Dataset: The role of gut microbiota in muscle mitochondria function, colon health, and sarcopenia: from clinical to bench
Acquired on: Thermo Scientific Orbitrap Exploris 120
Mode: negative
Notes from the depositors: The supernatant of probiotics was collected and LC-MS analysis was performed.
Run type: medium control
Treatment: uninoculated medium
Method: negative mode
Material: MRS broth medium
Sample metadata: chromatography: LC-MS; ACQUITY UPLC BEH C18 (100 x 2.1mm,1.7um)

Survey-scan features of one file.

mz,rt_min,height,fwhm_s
343.2,2.98,6.8e5,7
371.2,2.98,6.4e5,3
464.2,2.98,5.7e5,3
271.1,2.98,4.6e5,5
629.3,2.98,3.6e5,3
690.3,2.99,1.2e6,5
454.2,2.99,3.6e5,8
98.0,3.02,4.8e5,6
348.2,3.02,4.6e5,5
332.1,3.03,1.6e6,3
531.3,3.03,1.4e6,3
257.1,3.03,1.3e6,3
247.1,3.03,1.3e6,3
546.2,3.03,1.2e6,3
543.2,3.03,1.2e6,3
484.3,3.03,1.1e6,2
514.2,3.03,1.0e6,4
400.2,3.03,1.0e6,3
533.2,3.03,1.0e6,2
272.1,3.03,9.2e5,4
371.2,3.03,9.2e5,4
519.3,3.03,7.8e5,5
270.1,3.03,7.6e5,7
301.2,3.03,7.1e5,4
505.3,3.03,6.9e5,3
615.3,3.03,6.2e5,3
456.2,3.03,6.2e5,4
521.2,3.03,6.1e5,4
625.4,3.03,6.0e5,5
248.1,3.03,4.4e5,5
545.2,3.03,3.8e5,3
527.3,3.03,3.6e5,6
281.2,3.03,3.3e5,18
491.2,3.03,3.2e5,4
598.3,3.04,1.6e6,3
499.2,3.04,1.5e6,3
278.1,3.04,1.4e6,5
464.2,3.04,1.4e6,4
292.1,3.04,1.4e6,4
202.1,3.04,1.3e6,3
496.2,3.04,9.8e5,3
196.1,3.04,9.3e5,3
563.3,3.04,5.8e5,3
251.1,3.04,4.7e5,4
559.3,3.04,4.6e5,8
416.2,3.04,4.5e5,2
568.3,3.04,2.5e5,5
347.1,3.05,1.5e6,3
279.1,3.05,1.1e6,3
479.7,3.05,3.5e5,3
335.1,3.05,3.0e5,5
206.1,3.07,1.6e6,4
438.2,3.07,1.2e6,5
417.2,3.07,3.0e5,5
337.1,3.08,1.2e6,3
221.1,3.08,1.0e6,16
169.0,3.08,5.2e5,3
252.1,3.09,1.7e6,3
214.0,3.09,1.6e6,4
271.1,3.09,1.3e6,3
435.0,3.09,1.1e6,3
255.2,3.09,5.8e5,5
192.0,3.09,2.8e5,3
533.0,3.09,1.5e5,3
228.1,3.11,8.3e5,5
398.2,3.11,4.0e5,3
812.4,3.11,1.7e5,3
216.1,3.11,1.1e5,4
262.0,3.11,1.1e5,4
325.1,3.11,1.0e5,3
603.9,3.12,1.6e6,3
746.9,3.12,1.4e6,3
842.8,3.12,1.2e6,3
701.9,3.12,1.2e6,3
844.8,3.12,7.4e5,3
686.8,3.12,7.1e5,5
799.9,3.12,6.3e5,3
784.8,3.12,5.6e5,4
940.8,3.12,5.5e5,3
140.0,3.12,5.5e5,5
650.9,3.12,5.0e5,3
786.8,3.12,4.3e5,3
882.8,3.12,4.3e5,3
588.8,3.12,4.3e5,5
454.9,3.12,4.2e5,3
688.8,3.12,4.1e5,4
942.8,3.12,4.1e5,3
703.9,3.12,3.7e5,3
410.9,3.12,3.5e5,3
357.0,3.12,3.5e5,6
801.9,3.12,3.1e5,3
508.9,3.12,3.0e5,5
980.7,3.12,2.9e5,3
1038.8,3.12,2.6e5,3
884.8,3.12,2.3e5,3
433.9,3.12,2.1e5,3
982.7,3.12,2.0e5,3
531.9,3.12,1.4e5,3
436.9,3.12,1.3e5,3
112.0,3.12,1.0e5,18
310.9,3.13,6.1e5,4
335.9,3.13,2.2e5,3
109.0,3.13,1.1e5,18
429.0,3.13,8.5e4,3
590.8,3.14,1.5e5,5
312.9,3.14,1.3e5,4
1078.7,3.14,1.2e5,3
199.1,3.15,1.1e6,3
238.1,3.15,4.0e5,9
447.1,3.15,3.3e5,3
336.1,3.15,2.9e5,3
488.1,3.15,2.0e5,3
392.9,3.15,1.6e5,5
237.0,3.15,1.4e5,2
224.2,3.15,9.8e4,3
594.3,3.16,1.1e6,3
230.1,3.16,9.2e5,3
390.1,3.16,7.7e5,4
160.0,3.16,5.4e5,5
371.2,3.16,2.6e5,5
275.1,3.16,2.6e5,4
457.2,3.16,2.5e5,3
287.1,3.16,1.6e5,2
269.2,3.16,1.2e5,18
490.9,3.16,1.0e5,4
197.1,3.16,8.3e4,14
787.3,3.16,6.0e4,5
469.2,3.17,1.2e6,3
580.3,3.17,1.1e6,3
367.1,3.17,1.1e6,3
133.1,3.17,8.2e5,3
393.2,3.17,7.9e5,3
487.3,3.17,7.0e5,3
369.2,3.17,6.9e5,2
145.1,3.17,6.6e5,3
584.3,3.17,6.3e5,3
299.1,3.17,5.5e5,3
426.2,3.17,4.9e5,5
365.2,3.17,4.0e5,3
610.3,3.17,2.9e5,3
421.2,3.17,2.2e5,5
260.1,3.17,2.2e5,4
181.1,3.17,1.8e5,7
610.8,3.17,1.6e5,3
294.9,3.17,1.4e5,5
452.3,3.17,1.1e5,3
481.1,3.17,7.3e4,5
528.3,3.17,7.1e4,3
249.1,3.17,6.8e4,9
633.3,3.17,6.7e4,5
425.2,3.17,6.4e4,4
279.1,3.17,5.9e4,3
321.1,3.17,5.8e4,11
625.3,3.17,5.2e4,4
449.2,3.17,4.2e4,3
506.2,3.18,1.1e6,3
383.1,3.18,7.0e5,3
105.0,3.18,6.9e5,5
255.2,3.18,5.2e5,3
331.2,3.18,4.2e5,4
770.4,3.18,3.0e5,3
601.3,3.18,2.3e5,5
152.0,3.18,1.6e5,5
416.2,3.18,1.5e5,7
232.1,3.18,1.4e5,11
318.1,3.18,1.4e5,3
297.2,3.18,1.3e5,6
108.0,3.18,6.9e4,14
202.1,3.19,1.6e6,9
258.1,3.19,1.2e6,3
672.3,3.19,9.7e5,5
343.2,3.19,7.7e5,3
196.1,3.19,7.5e5,3
341.2,3.19,5.8e5,5
513.3,3.19,4.0e5,3
198.1,3.19,2.8e5,4
375.2,3.19,2.8e5,4
500.2,3.19,2.5e5,3
560.8,3.19,1.6e5,5
389.2,3.19,1.4e5,5
558.3,3.19,9.4e4,5
813.4,3.19,8.9e4,7
211.1,3.19,7.9e4,7
154.1,3.19,6.8e4,5
497.3,3.19,6.0e4,3
182.1,3.21,1.1e6,3
315.2,3.21,2.9e5,5
313.1,3.21,2.4e5,5
671.3,3.21,1.5e5,3
92.0,3.21,7.5e4,14
248.1,3.21,6.0e4,14
339.1,3.22,1.4e6,3
462.2,3.22,9.9e5,3
301.2,3.22,8.9e5,5
228.1,3.22,8.0e5,3
256.1,3.22,7.8e5,4
726.4,3.22,7.3e5,3
193.1,3.22,7.0e5,3
420.2,3.22,5.9e5,5
749.4,3.22,5.2e5,6
163.1,3.22,4.4e5,5
439.2,3.22,3.7e5,3
290.1,3.22,3.5e5,3
655.3,3.22,3.3e5,6
453.2,3.22,3.2e5,3
434.2,3.22,2.1e5,3
288.1,3.22,2.1e5,3
483.2,3.22,2.0e5,7
81.0,3.22,1.8e5,3
300.1,3.22,1.6e5,7
402.2,3.22,1.6e5,5
730.4,3.22,1.4e5,3
632.3,3.22,1.1e5,5
361.2,3.22,1.1e5,7
273.1,3.22,1.0e5,5
602.3,3.22,9.9e4,9
532.2,3.22,9.6e4,5
448.2,3.22,9.4e4,4
681.4,3.22,9.2e4,5
879.4,3.22,8.6e4,7
541.3,3.22,7.5e4,5
545.3,3.22,5.8e4,5
303.1,3.23,1.7e6,3
173.1,3.23,1.1e6,3
596.3,3.23,7.5e5,3
255.2,3.23,6.2e5,5
242.0,3.23,5.9e5,3
377.1,3.23,3.5e5,5
155.0,3.23,3.2e5,3
582.3,3.23,3.0e5,3
327.1,3.23,2.7e5,3
477.2,3.23,2.5e5,3
651.3,3.23,2.3e5,4
366.1,3.23,2.0e5,4
285.1,3.23,1.6e5,3
118.1,3.23,1.4e5,7
401.1,3.23,1.1e5,4
298.1,3.23,1.1e5,5
546.2,3.23,7.8e4,4
96.0,3.23,6.8e4,14
780.4,3.23,4.0e4,5
576.3,3.24,9.9e5,4
165.0,3.24,9.7e5,4
145.1,3.24,8.4e5,3
235.1,3.24,8.2e5,4
502.2,3.24,7.2e5,4
479.2,3.24,3.8e5,2
121.0,3.24,2.0e5,19
100.0,3.24,1.5e5,11
653.3,3.24,1.0e5,3
564.3,3.24,9.2e4,3
505.3,3.24,8.4e4,11
559.2,3.24,5.1e4,5
304.0,3.25,1.7e6,3
275.1,3.25,1.3e6,3
381.1,3.25,2.0e5,5
227.1,3.25,1.6e5,4
410.2,3.25,9.4e4,5
209.1,3.26,9.0e5,3
442.2,3.26,6.2e5,5
519.2,3.26,5.9e5,4
395.2,3.26,4.7e5,3
218.1,3.26,3.5e5,6
233.1,3.26,3.4e5,3
508.2,3.26,3.1e5,3
431.1,3.26,2.7e5,3
382.0,3.26,2.4e5,4
347.1,3.26,2.3e5,4
74.0,3.26,2.0e5,14
485.2,3.26,1.6e5,5
824.4,3.26,1.0e5,4
553.3,3.26,9.4e4,5
539.2,3.26,7.0e4,5
595.3,3.26,6.0e4,5
622.3,3.26,6.0e4,3
642.3,3.26,4.4e4,7
372.2,3.27,4.1e5,7
281.2,3.27,2.1e5,21
590.3,3.28,1.2e6,3
756.4,3.28,6.0e5,3
403.2,3.28,4.5e5,7
127.1,3.28,4.4e5,3
270.1,3.28,3.4e5,5
264.1,3.28,3.0e5,3
402.2,3.28,2.1e5,5
724.4,3.28,1.7e5,3
827.4,3.28,1.6e5,4
476.2,3.28,1.4e5,3
609.2,3.28,1.4e5,3
424.2,3.28,1.3e5,3
297.2,3.28,1.3e5,8
861.4,3.28,1.1e5,6
351.1,3.28,1.1e5,5
198.2,3.28,5.2e4,7
307.0,3.28,4.9e4,4
661.3,3.28,4.8e4,4
175.1,3.30,1.7e6,3
428.2,3.30,1.1e6,3
420.2,3.30,7.0e5,4
251.1,3.30,5.2e5,5
398.2,3.30,3.7e5,5
450.2,3.30,3.5e5,10
459.2,3.30,3.5e5,3
529.3,3.30,3.2e5,4
468.2,3.30,3.1e5,3
274.1,3.30,3.1e5,4
606.3,3.30,2.8e5,4
473.2,3.30,2.5e5,5
324.2,3.30,2.3e5,3
693.3,3.30,1.9e5,3
355.1,3.30,1.3e5,7
570.3,3.30,9.5e4,8
446.2,3.30,8.3e4,4
284.2,3.30,7.3e4,7
425.2,3.30,7.3e4,3
282.1,3.30,6.5e4,9
684.4,3.30,6.5e4,3
563.3,3.30,5.8e4,7
245.1,3.31,1.1e6,3
225.1,3.31,6.3e5,3
429.2,3.31,6.0e5,3
448.2,3.31,4.4e5,3
395.2,3.31,3.5e5,3
320.1,3.31,2.4e5,3
834.4,3.31,1.9e5,3
223.0,3.31,1.4e5,3
599.3,3.31,4.0e4,5
469.2,3.32,1.5e6,3
574.3,3.32,6.7e5,4
391.2,3.32,6.2e5,3
580.3,3.32,5.6e5,3
241.1,3.32,5.2e5,3
677.3,3.32,4.9e5,3
540.2,3.32,4.9e5,3
296.1,3.32,4.6e5,3
454.2,3.32,3.8e5,3
340.1,3.32,3.6e5,3
516.2,3.32,2.5e5,5
571.3,3.32,2.3e5,5
247.1,3.32,2.3e5,3
415.2,3.32,2.2e5,4
426.2,3.32,1.7e5,3
192.0,3.32,1.6e5,3
440.2,3.32,1.6e5,3
305.0,3.32,1.5e5,3
438.2,3.32,1.5e5,5
736.4,3.32,1.5e5,4
535.2,3.32,1.1e5,5
457.2,3.32,9.2e4,6
650.3,3.32,5.3e4,4
298.2,3.32,4.9e4,10
408.2,3.32,4.2e4,3
229.1,3.33,9.9e5,3
327.2,3.33,5.0e5,5
317.1,3.33,4.3e5,5
397.1,3.33,2.8e5,3
208.1,3.33,1.5e5,4
506.2,3.33,5.5e4,5
216.1,3.34,1.3e6,3
358.2,3.34,1.2e6,6
307.1,3.34,1.0e6,3
443.2,3.34,9.2e5,3
357.2,3.34,8.5e5,4
337.1,3.34,5.2e5,4
526.3,3.34,3.7e5,5
449.2,3.34,3.6e5,3
299.1,3.34,1.9e5,3
432.2,3.34,1.5e5,11
520.3,3.34,1.2e5,5
691.3,3.34,1.2e5,4
691.9,3.34,1.2e5,3
614.3,3.34,6.4e4,5
760.4,3.34,6.2e4,5
311.1,3.34,5.7e4,4
688.3,3.34,4.8e4,4
250.1,3.34,4.5e4,7
138.1,3.34,4.5e4,13
323.1,3.35,5.0e5,3
484.2,3.35,2.5e5,3
276.1,3.35,2.3e5,3
642.3,3.35,1.3e5,6
344.2,3.36,1.4e6,3
286.2,3.36,1.3e6,3
272.1,3.36,1.3e6,3
709.4,3.36,9.3e5,3
709.9,3.36,7.5e5,3
289.1,3.36,7.0e5,4
430.2,3.36,5.5e5,5
191.0,3.36,5.3e5,3
737.4,3.36,3.5e5,3
342.1,3.36,3.2e5,5
503.2,3.36,3.1e5,3
480.2,3.36,3.1e5,8
636.3,3.36,3.0e5,3
477.2,3.36,3.0e5,7
377.2,3.36,2.5e5,3
271.1,3.36,2.1e5,3
502.3,3.36,2.0e5,3
534.3,3.36,1.9e5,3
400.2,3.36,1.6e5,3
